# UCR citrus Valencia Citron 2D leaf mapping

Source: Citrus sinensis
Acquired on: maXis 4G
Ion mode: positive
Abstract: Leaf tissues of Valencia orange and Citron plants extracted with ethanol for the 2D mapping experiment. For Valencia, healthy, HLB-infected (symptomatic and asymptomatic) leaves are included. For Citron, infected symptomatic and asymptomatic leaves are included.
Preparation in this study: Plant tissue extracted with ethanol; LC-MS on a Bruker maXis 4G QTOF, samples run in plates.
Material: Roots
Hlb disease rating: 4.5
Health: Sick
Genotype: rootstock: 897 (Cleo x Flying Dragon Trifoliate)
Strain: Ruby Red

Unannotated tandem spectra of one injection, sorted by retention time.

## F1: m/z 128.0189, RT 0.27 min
Top [> 50 %] at m/z 128.019.
High [20–50 %] at m/z 110.006.
Mid [5–20 %] at m/z 113.021,107.015,100.020.
Low [≤ 5 %] at m/z 118.030,104.998,99.046,96.987,84.080.

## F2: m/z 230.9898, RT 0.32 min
Top [> 50 %] at m/z 230.991,229.155.
High [20–50 %] at m/z 229.082,212.008,142.082.
Mid [5–20 %] at m/z 221.014,215.067,214.055,209.051,198.017,189.003,188.077,176.040,175.026,154.078,143.086,127.032,116.066.

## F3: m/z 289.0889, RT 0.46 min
Top [> 50 %] at m/z 289.088.
Mid [5–20 %] at m/z 267.081,251.071,229.086,223.036,203.054,153.053,127.036,124.990.
Low [≤ 5 %] at m/z 275.068,253.966,228.903,210.050,201.982,198.005,187.985,175.041,126.144.

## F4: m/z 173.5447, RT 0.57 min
Top [> 50 %] at m/z 171.042.
Mid [5–20 %] at m/z 162.036,161.031,156.957,155.020,150.014,123.990,119.021,110.015,106.990,104.006,97.023,85.028,84.958.
Low [≤ 5 %] at m/z 171.015,162.123,154.961,146.991.

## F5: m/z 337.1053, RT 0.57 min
Top [> 50 %] at m/z 337.107.
Mid [5–20 %] at m/z 309.074,291.888,277.985,276.020,273.117,263.072,249.049,246.973,242.087,231.883,203.171,196.964,187.042,161.010,136.056,116.986,95.015.

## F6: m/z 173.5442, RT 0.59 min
Top [> 50 %] at m/z 171.042.
Mid [5–20 %] at m/z 163.035,162.034,161.038,161.010,156.961,150.016,142.982,137.027,95.010.
Low [≤ 5 %] at m/z 151.020,144.990,138.948,132.025,116.987,110.030,98.973,84.956.

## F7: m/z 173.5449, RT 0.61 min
Top [> 50 %] at m/z 171.041.
Mid [5–20 %] at m/z 171.003,170.045,162.032,158.995,157.043,150.011,145.942,119.013,106.981,85.030.
Low [≤ 5 %] at m/z 161.016,137.026,133.101,97.025.

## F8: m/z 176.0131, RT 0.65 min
Top [> 50 %] at m/z 176.012.
High [20–50 %] at m/z 161.038,158.002,150.010,147.040,141.089,128.972,114.106,106.991.
Mid [5–20 %] at m/z 163.048,159.964,158.956,156.963,152.998,147.072,125.003.

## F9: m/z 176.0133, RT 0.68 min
Top [> 50 %] at m/z 160.078,158.001,156.968,156.949,125.000.
High [20–50 %] at m/z 176.014,173.985,170.041,166.022,166.002,152.950,150.094,138.950,133.927,124.968,119.086,116.936.
Mid [5–20 %] at m/z 157.965.

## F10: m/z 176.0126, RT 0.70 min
Top [> 50 %] at m/z 176.015,150.011.
High [20–50 %] at m/z 172.974,158.000,156.963,152.996,152.953,143.022,134.984,125.002.
Mid [5–20 %] at m/z 168.020,166.983,160.077,139.001,138.964,133.065.

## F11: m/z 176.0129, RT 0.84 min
Top [> 50 %] at m/z 176.012,139.008.
High [20–50 %] at m/z 172.000,158.972,158.093,158.005,156.964,155.021,153.959,150.014,149.975,148.975,147.984,138.961,131.066,114.972,108.988,106.994.

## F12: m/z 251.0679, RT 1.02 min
Top [> 50 %] at m/z 251.071.
Mid [5–20 %] at m/z 234.949.
Low [≤ 5 %] at m/z 248.925,248.013,247.066,246.970,244.996,240.913,238.015,235.931,233.228,232.958,229.088,222.976,220.898,214.917,202.152,202.019.

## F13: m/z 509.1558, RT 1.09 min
Top [> 50 %] at m/z 281.079.
High [20–50 %] at m/z 299.091,269.073,251.071,225.072.
Mid [5–20 %] at m/z 506.821,488.791,476.839,475.750,461.392,426.077,404.986,278.220,252.072,220.972,198.959,137.149,122.032.

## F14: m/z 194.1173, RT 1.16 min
Top [> 50 %] at m/z 194.120.
High [20–50 %] at m/z 170.041.
Mid [5–20 %] at m/z 184.048,182.954,182.047,179.046,178.063,171.046,170.962,165.034,161.037,161.021,135.043,133.041,121.070,107.047,106.027.
Low [≤ 5 %] at m/z 184.967.

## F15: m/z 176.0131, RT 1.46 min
Top [> 50 %] at m/z 176.013,168.027,148.020,145.029,134.036.
High [20–50 %] at m/z 165.068,158.974,158.063,147.038,144.043,134.936,132.004,125.002,122.946.
Mid [5–20 %] at m/z 156.963.

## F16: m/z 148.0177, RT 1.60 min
Top [> 50 %] at m/z 119.050.
Mid [5–20 %] at m/z 148.018,130.018,129.980,126.149,125.006,101.060,91.053,88.954.

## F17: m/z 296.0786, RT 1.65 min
Top [> 50 %] at m/z 273.063,163.039.
Mid [5–20 %] at m/z 291.038,285.070,282.067,264.056,255.054,237.028,219.018,203.026,201.009,164.040,161.012,112.989.
Low [≤ 5 %] at m/z 255.020,200.032,189.010,98.975.

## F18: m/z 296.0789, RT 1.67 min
Top [> 50 %] at m/z 273.062,163.038.
Mid [5–20 %] at m/z 291.040,285.074,273.026,264.055,237.027,219.021,164.042.
Low [≤ 5 %] at m/z 291.015,203.025,201.006,161.015.

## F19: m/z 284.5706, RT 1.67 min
Top [> 50 %] at m/z 273.064,163.037.
Mid [5–20 %] at m/z 273.026,255.045,251.058,237.020,219.015,204.039,203.024,201.007,187.011,175.132,147.045,143.000,127.040,110.973,85.027.
Low [≤ 5 %] at m/z 216.153.

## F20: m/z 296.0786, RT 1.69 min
Top [> 50 %] at m/z 273.062,163.039.
High [20–50 %] at m/z 105.034.
Mid [5–20 %] at m/z 285.075,282.066,279.043,275.061,274.064,257.102,255.056,237.024,229.082,207.018,189.004,164.043,161.016,134.994,131.001.

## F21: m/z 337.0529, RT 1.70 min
Top [> 50 %] at m/z 337.053.
Low [≤ 5 %] at m/z 335.119,305.084,276.916,264.909,248.937,227.054,227.023,225.047,209.077,201.013,181.092,159.116,155.073,140.987,134.980,119.085,109.102.

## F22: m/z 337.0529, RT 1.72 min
Top [> 50 %] at m/z 337.051.
Mid [5–20 %] at m/z 335.122,312.927,299.046,258.049,245.873,232.098,215.067,207.063,197.097,186.072,163.076,163.004,162.071,159.047,156.094,144.994,101.021.

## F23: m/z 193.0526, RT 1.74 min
Top [> 50 %] at m/z 193.049.
High [20–50 %] at m/z 178.027.
Mid [5–20 %] at m/z 170.038,133.028.
Low [≤ 5 %] at m/z 179.053,176.113,175.070,175.039,172.017,168.975,165.046,155.083,151.020,137.061,137.029,134.032,122.996,100.989.

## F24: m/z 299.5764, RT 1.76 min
Top [> 50 %] at m/z 279.066,193.048.
Mid [5–20 %] at m/z 289.075,288.070,281.057,270.058,254.975,237.028,228.986,219.018,194.051,177.006,176.024,147.043,112.991,98.977,85.028.
Low [≤ 5 %] at m/z 280.063.

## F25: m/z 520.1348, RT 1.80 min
Top [> 50 %] at m/z 193.050.
High [20–50 %] at m/z 520.136,355.107,209.044.
Mid [5–20 %] at m/z 518.160,499.002,444.103,356.109,332.104,331.096,259.096,237.026,216.033,215.031,211.049,207.064,194.053,147.065.

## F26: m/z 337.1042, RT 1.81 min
Top [> 50 %] at m/z 337.105.
High [20–50 %] at m/z 294.919.
Mid [5–20 %] at m/z 335.105,297.084,291.080,271.053,260.955,243.049,219.177,219.000,203.021,186.053,177.056,165.031,163.017,148.994,147.043,129.103.

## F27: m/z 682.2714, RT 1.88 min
Top [> 50 %] at m/z 682.273,207.067.
High [20–50 %] at m/z 520.214,369.125,152.107.
Mid [5–20 %] at m/z 664.255,594.751,521.219,482.118,471.142,364.129,208.071,199.121,198.072,175.038,147.044,121.064.
Low [≤ 5 %] at m/z 203.182.

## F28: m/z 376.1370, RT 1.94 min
Top [> 50 %] at m/z 376.138,230.117.
High [20–50 %] at m/z 272.131,243.085,214.086,202.086.
Mid [5–20 %] at m/z 347.105,333.148,332.134,307.983,297.141,294.057,268.130,258.026,209.042,172.071,146.066,99.044.

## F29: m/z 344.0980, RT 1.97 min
Top [> 50 %] at m/z 134.058.
Mid [5–20 %] at m/z 326.086,325.106,303.901,243.176,182.022,172.067,167.011,135.060,132.045,116.051.
Low [≤ 5 %] at m/z 332.980,331.056,329.123,322.875,271.102,193.086,193.037.

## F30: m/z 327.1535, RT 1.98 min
Top [> 50 %] at m/z 327.157.
Mid [5–20 %] at m/z 297.113,285.111,281.064,271.099,263.055,259.093,255.060,240.069,239.090,239.070,231.037,218.092,205.126,189.010,163.102,123.116,81.068.

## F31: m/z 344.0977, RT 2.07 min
Top [> 50 %] at m/z 134.061.
High [20–50 %] at m/z 135.064.
Mid [5–20 %] at m/z 344.100,340.071,307.117,294.074,293.067,274.073,243.168,219.154,219.098,174.014,167.031,161.080,157.043,139.006,125.015,120.982.

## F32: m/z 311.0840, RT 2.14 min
Top [> 50 %] at m/z 288.069,193.049.
Mid [5–20 %] at m/z 300.081,279.062,237.025,219.018,194.055,161.011.
Low [≤ 5 %] at m/z 291.034,203.018,201.004,131.001.

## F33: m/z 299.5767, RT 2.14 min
Top [> 50 %] at m/z 193.049.
High [20–50 %] at m/z 288.066.
Mid [5–20 %] at m/z 291.004,273.029,257.075,231.104,229.022,219.015,194.049,179.019,170.997,128.981,110.975,98.972.
Low [≤ 5 %] at m/z 283.122,234.992,158.994,138.030.

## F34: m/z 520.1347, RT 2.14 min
Top [> 50 %] at m/z 520.135,193.049.
High [20–50 %] at m/z 355.104.
Mid [5–20 %] at m/z 501.157,375.084,356.104,335.040,331.095,321.031,194.053.
Low [≤ 5 %] at m/z 447.074,376.085,339.046,309.027,279.065,259.095,219.097,215.026.

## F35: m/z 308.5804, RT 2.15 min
Top [> 50 %] at m/z 288.068,193.049.
Mid [5–20 %] at m/z 300.080,297.073,291.037,279.062,237.030,194.049,178.026,143.001.
Low [≤ 5 %] at m/z 270.060,267.017,255.036,203.022.

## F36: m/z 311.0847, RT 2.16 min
Top [> 50 %] at m/z 288.069,193.050.
High [20–50 %] at m/z 237.023,194.051.
Mid [5–20 %] at m/z 311.089,300.076,297.075,293.046,291.033,246.077,225.028,219.019,215.047,213.010,149.013,143.002,131.002,110.971.

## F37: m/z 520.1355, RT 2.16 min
Top [> 50 %] at m/z 207.065.
High [20–50 %] at m/z 208.068,193.048.
Mid [5–20 %] at m/z 520.135,507.499,498.496,381.111,369.125,355.097,331.095,281.081,259.096,229.083,225.147,207.140,175.041,173.009,147.043.

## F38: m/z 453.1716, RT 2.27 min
Top [> 50 %] at m/z 453.171.
Mid [5–20 %] at m/z 451.142,406.150,206.080.
Low [≤ 5 %] at m/z 450.953,450.147,377.129,341.110,221.047,209.083,199.059,191.064,186.092,171.047,147.041,144.078,140.965,139.112.

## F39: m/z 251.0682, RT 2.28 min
Top [> 50 %] at m/z 251.068.
Mid [5–20 %] at m/z 249.109,241.060,239.049,230.066,219.931,216.081,207.126,205.089,200.946,192.042,160.904,159.078,131.042,121.030,117.073,113.963,86.031.

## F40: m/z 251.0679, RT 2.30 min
Top [> 50 %] at m/z 251.070.
Mid [5–20 %] at m/z 249.107,248.078,245.927,230.000,220.061,211.989,205.197,200.944,189.127,181.223,151.976,146.991,143.049,133.100,121.027,113.057,99.045.

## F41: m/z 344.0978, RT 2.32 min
Top [> 50 %] at m/z 134.059.
High [20–50 %] at m/z 344.096.
Mid [5–20 %] at m/z 135.061.

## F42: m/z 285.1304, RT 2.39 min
Top [> 50 %] at m/z 285.130.
Mid [5–20 %] at m/z 262.944,261.048,256.065,243.054,242.208,241.067,224.991,215.055,206.075,201.094,187.062,185.003,181.015,133.099,131.057,129.106,109.034.

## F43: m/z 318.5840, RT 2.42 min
Top [> 50 %] at m/z 307.074.
High [20–50 %] at m/z 245.080.
Mid [5–20 %] at m/z 301.087,298.068,289.079,246.087,241.055,237.029,227.065,221.119,219.015,217.082,203.068,196.038,187.042,175.038,115.040,87.046.

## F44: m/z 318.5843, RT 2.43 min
Top [> 50 %] at m/z 307.075.
High [20–50 %] at m/z 298.068,245.082.
Mid [5–20 %] at m/z 316.083,315.107,310.084,302.071,300.150,281.119,259.091,246.082,237.028,217.040,187.029,177.053,176.054,126.008,115.041.

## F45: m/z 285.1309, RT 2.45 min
Top [> 50 %] at m/z 285.131.
Mid [5–20 %] at m/z 260.916,244.929,227.010,220.050,208.759,181.053,161.135,153.160.
Low [≤ 5 %] at m/z 271.006,263.057,262.944,245.947,234.958,229.059,185.081,140.006,83.048.

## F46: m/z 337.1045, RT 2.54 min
Top [> 50 %] at m/z 337.104.
Mid [5–20 %] at m/z 331.037,323.041,312.930,296.109,292.087,283.076,275.127,254.096,217.123,182.108,147.111,147.079,119.083,119.054,107.886,105.069,88.986.

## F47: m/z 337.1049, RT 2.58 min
Top [> 50 %] at m/z 337.105.
Mid [5–20 %] at m/z 335.179,335.143,326.076,321.004,312.931,309.098,304.357,294.916,266.098,262.904,253.088,248.087,213.070,177.037,175.018,151.035,95.094.

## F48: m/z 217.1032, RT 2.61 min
Top [> 50 %] at m/z 134.059,121.063.
High [20–50 %] at m/z 193.056.
Mid [5–20 %] at m/z 217.100,197.010,170.042,160.994,135.060,122.067,116.049,103.052.
Low [≤ 5 %] at m/z 213.055,163.034,106.064,95.043.

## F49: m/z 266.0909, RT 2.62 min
Top [> 50 %] at m/z 249.113.
High [20–50 %] at m/z 185.044,159.080.
Mid [5–20 %] at m/z 263.142,253.063,239.042,219.102,217.087,216.970,210.075,200.924,198.065,195.048,187.078,185.863,176.974,143.055,141.069.

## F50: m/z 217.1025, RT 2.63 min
Top [> 50 %] at m/z 134.058,121.064.
Mid [5–20 %] at m/z 217.101,201.158,193.056,179.032,170.040,161.033,152.027,122.068.
Low [≤ 5 %] at m/z 193.037,185.041,134.143,93.068.

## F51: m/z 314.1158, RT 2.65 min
Top [> 50 %] at m/z 149.058.
High [20–50 %] at m/z 248.101,245.096,200.077.
Mid [5–20 %] at m/z 311.124,296.076,294.100,229.199,214.092,207.070,202.081,199.083,193.097,181.150,179.073,177.040,146.101,111.078.

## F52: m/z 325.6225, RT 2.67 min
Top [> 50 %] at m/z 294.105,282.096,273.089.
High [20–50 %] at m/z 314.115,309.188,305.109,303.115,285.112,266.110,259.099,257.104,229.093,201.083,189.062,116.003,97.992,97.027,95.049.

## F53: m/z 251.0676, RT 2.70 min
Top [> 50 %] at m/z 251.065.
Mid [5–20 %] at m/z 247.919,241.052,238.116,237.952,234.943,233.013,226.948,224.106,222.059,207.021,205.030,203.935,195.069,177.052,159.003,115.990,97.064.

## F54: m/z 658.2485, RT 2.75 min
Top [> 50 %] at m/z 658.248.
High [20–50 %] at m/z 272.131,207.066,175.039.
Mid [5–20 %] at m/z 655.197,495.669,337.104,273.133,267.103,244.131,232.094,231.120,230.110,220.116,213.095,202.085,157.046,127.035.

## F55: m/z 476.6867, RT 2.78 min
Top [> 50 %] at m/z 476.683.
High [20–50 %] at m/z 445.693,444.697,269.079,251.070.
Mid [5–20 %] at m/z 474.682,437.681,436.179,388.651,388.171,379.140,366.662,366.027,364.735,219.092,207.065,175.038,130.063.

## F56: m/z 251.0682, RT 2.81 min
Top [> 50 %] at m/z 251.072.
Mid [5–20 %] at m/z 249.079,248.081,234.992,234.946,228.957,228.048,227.988,219.994,216.928,200.945,189.089,188.974,187.076,174.159,133.963,131.002,115.963.

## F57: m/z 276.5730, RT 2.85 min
Top [> 50 %] at m/z 256.059,207.065.
High [20–50 %] at m/z 265.062,263.045,222.046,203.024,175.038,119.048.
Mid [5–20 %] at m/z 257.058,234.957,231.058,221.035,208.073,204.039,179.022,161.011,147.042,143.002.

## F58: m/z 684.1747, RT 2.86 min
Top [> 50 %] at m/z 274.072.
High [20–50 %] at m/z 684.177,522.121.
Mid [5–20 %] at m/z 523.122,275.074,207.064.
Low [≤ 5 %] at m/z 522.051.

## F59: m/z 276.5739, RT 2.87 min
Top [> 50 %] at m/z 234.953,207.066,203.026,175.038.
High [20–50 %] at m/z 265.064,263.048,256.060,252.958,222.047,221.038,213.042,198.961,176.044,170.963,158.997.
Mid [5–20 %] at m/z 203.091,143.002,124.995.

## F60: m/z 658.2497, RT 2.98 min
Top [> 50 %] at m/z 658.251,290.139.
High [20–50 %] at m/z 272.128,218.083.
Mid [5–20 %] at m/z 640.246,452.195,381.173,337.104,291.138,273.128,247.096,233.099,213.093,207.058,188.052,179.069,177.052,147.043.

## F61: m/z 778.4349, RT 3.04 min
Top [> 50 %] at m/z 778.437.
Low [≤ 5 %] at m/z 761.406,750.448,737.263,736.413,733.410,679.407,662.885,577.292,480.230,450.169,357.198,351.176,306.199,237.132,213.087,207.066,185.100.

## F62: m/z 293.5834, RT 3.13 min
Top [> 50 %] at m/z 251.068,105.034.
High [20–50 %] at m/z 269.074,261.033,237.029,224.106,175.025,158.999.
Mid [5–20 %] at m/z 272.057,259.045,252.070,240.959,225.110,203.066,201.010,177.007,125.006,98.973.

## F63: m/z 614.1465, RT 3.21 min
Top [> 50 %] at m/z 614.149,273.058.
High [20–50 %] at m/z 580.143,289.052,249.035,189.054,177.033.
Mid [5–20 %] at m/z 596.142,581.149,521.098,485.110,451.098,307.081,306.077,263.020,258.034,231.043,201.053.

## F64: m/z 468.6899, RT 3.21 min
Top [> 50 %] at m/z 468.690.
Mid [5–20 %] at m/z 466.131,130.065.
Low [≤ 5 %] at m/z 467.132,461.697,461.177,460.698,460.182,419.163,405.161,395.650,359.150,323.120,304.081,246.100,245.088,170.059,159.092.

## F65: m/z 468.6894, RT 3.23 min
Top [> 50 %] at m/z 468.692.
Mid [5–20 %] at m/z 460.189,454.691,404.165,131.067,130.064.
Low [≤ 5 %] at m/z 466.136,460.680,456.207,455.197,438.174,403.179,351.114,348.146,341.120,304.079,255.091,193.144.

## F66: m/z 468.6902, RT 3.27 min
Top [> 50 %] at m/z 468.690.
High [20–50 %] at m/z 259.057,130.070.
Mid [5–20 %] at m/z 461.182,457.681,438.726,438.180,410.074,394.176,389.170,387.188,359.071,324.116,301.125,222.076,203.187,201.064,129.099.

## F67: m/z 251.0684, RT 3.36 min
Top [> 50 %] at m/z 251.066.
High [20–50 %] at m/z 234.950.
Mid [5–20 %] at m/z 236.945,230.090,227.948,219.016,216.933,209.934,208.951,201.008,200.941,193.044,191.942,169.931,117.053,113.055.
Low [≤ 5 %] at m/z 245.108,143.999.

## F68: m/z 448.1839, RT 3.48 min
Top [> 50 %] at m/z 448.184.
High [20–50 %] at m/z 367.156.
Mid [5–20 %] at m/z 439.124,433.206,375.082,368.139,358.164,332.052,289.107,284.115,249.975,229.085,219.017,205.083,179.043,145.053,127.038,85.029.

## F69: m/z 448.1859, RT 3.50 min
Top [> 50 %] at m/z 448.187.
High [20–50 %] at m/z 203.069,85.030.
Mid [5–20 %] at m/z 432.927,421.177,397.146,391.020,262.904,229.084,219.077,208.068,207.062,179.003,145.046,109.026,99.042,91.038,88.083.

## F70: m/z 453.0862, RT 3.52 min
Top [> 50 %] at m/z 245.081,203.070.
Mid [5–20 %] at m/z 204.075,187.041,175.040.

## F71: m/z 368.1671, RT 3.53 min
Top [> 50 %] at m/z 368.169.
High [20–50 %] at m/z 359.163.
Mid [5–20 %] at m/z 359.665,350.156.
Low [≤ 5 %] at m/z 355.172,339.120,330.092,291.124,259.046,244.222,219.019,189.044,157.986,127.033,121.101,119.083,116.986,105.075.

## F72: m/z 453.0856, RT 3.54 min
Top [> 50 %] at m/z 203.070.
High [20–50 %] at m/z 245.079.
Mid [5–20 %] at m/z 451.152,288.089,204.072,187.041,175.035.
Low [≤ 5 %] at m/z 339.095,273.068,176.045,165.093.

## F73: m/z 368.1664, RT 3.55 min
Top [> 50 %] at m/z 368.167.
High [20–50 %] at m/z 359.164.
Mid [5–20 %] at m/z 347.122,344.897,309.102,302.897,291.153,275.096,268.109,257.093,256.138,253.090,248.122,217.175,207.065,201.005,145.049,105.067.

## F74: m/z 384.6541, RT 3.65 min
Top [> 50 %] at m/z 384.654.
High [20–50 %] at m/z 105.033.
Mid [5–20 %] at m/z 383.075,382.214,379.079,363.139,360.964,353.136,349.153,347.234,320.007,312.121,266.115,266.040,207.069,176.050,146.091,134.995.
